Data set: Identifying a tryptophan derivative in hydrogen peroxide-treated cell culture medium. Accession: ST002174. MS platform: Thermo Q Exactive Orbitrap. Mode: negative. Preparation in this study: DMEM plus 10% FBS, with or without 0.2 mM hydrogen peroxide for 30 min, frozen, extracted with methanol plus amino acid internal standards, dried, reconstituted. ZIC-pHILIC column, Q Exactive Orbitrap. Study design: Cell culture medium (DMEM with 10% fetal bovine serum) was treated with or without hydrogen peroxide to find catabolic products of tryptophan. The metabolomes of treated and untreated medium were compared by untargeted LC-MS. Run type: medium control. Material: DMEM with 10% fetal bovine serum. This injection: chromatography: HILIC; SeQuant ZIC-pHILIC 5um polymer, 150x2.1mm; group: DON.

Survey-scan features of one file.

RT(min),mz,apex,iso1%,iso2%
6.25,71.0127,5.0e4,-,-
6.25,73.0171,4.6e4,-,-
6.25,215.1285,3.7e4,-,-
6.25,152.0820,3.3e4,-,-
6.25,106.0995,2.4e4,-,-
6.27,153.0489,9.3e4,-,-
6.27,166.0171,4.3e4,-,-
6.29,297.9727,5.8e4,-,-
6.29,274.1119,2.4e4,-,-
6.31,235.0721,1.8e5,14,-
6.31,106.0602,1.1e5,-,-
6.31,326.0120,8.4e4,-,-
6.31,94.9967,4.9e4,-,-
6.31,107.0557,4.1e4,-,-
6.31,124.9998,3.9e4,-,-
6.31,119.1512,2.7e4,-,-
6.33,143.0353,4.4e4,-,-
6.33,205.0726,3.9e4,-,-
6.38,94.9631,5.0e4,-,-
6.38,107.0156,3.4e4,-,-
6.40,156.9422,3.6e4,-,-
6.42,181.0169,5.6e4,-,-
6.42,91.0389,4.7e4,-,-
6.42,310.9022,2.9e4,-,-
6.42,282.1348,2.8e4,-,-
6.42,208.0610,2.6e4,-,-
6.42,348.1067,2.4e4,-,-
6.44,336.1521,1.8e5,-,-
6.44,154.9464,1.7e5,-,-
6.44,232.9244,1.2e5,-,-
6.44,173.9567,9.3e4,14,-
6.44,134.9721,5.9e4,-,-
6.44,174.9540,5.7e4,-,-
6.44,190.0363,5.7e4,-,-
6.44,313.9311,5.2e4,-,-
6.44,298.1061,4.3e4,-,-
6.44,156.9541,2.5e4,-,-
6.47,121.0284,7.1e4,-,-
6.47,112.0505,5.2e4,-,-
6.47,227.0922,2.8e4,-,-
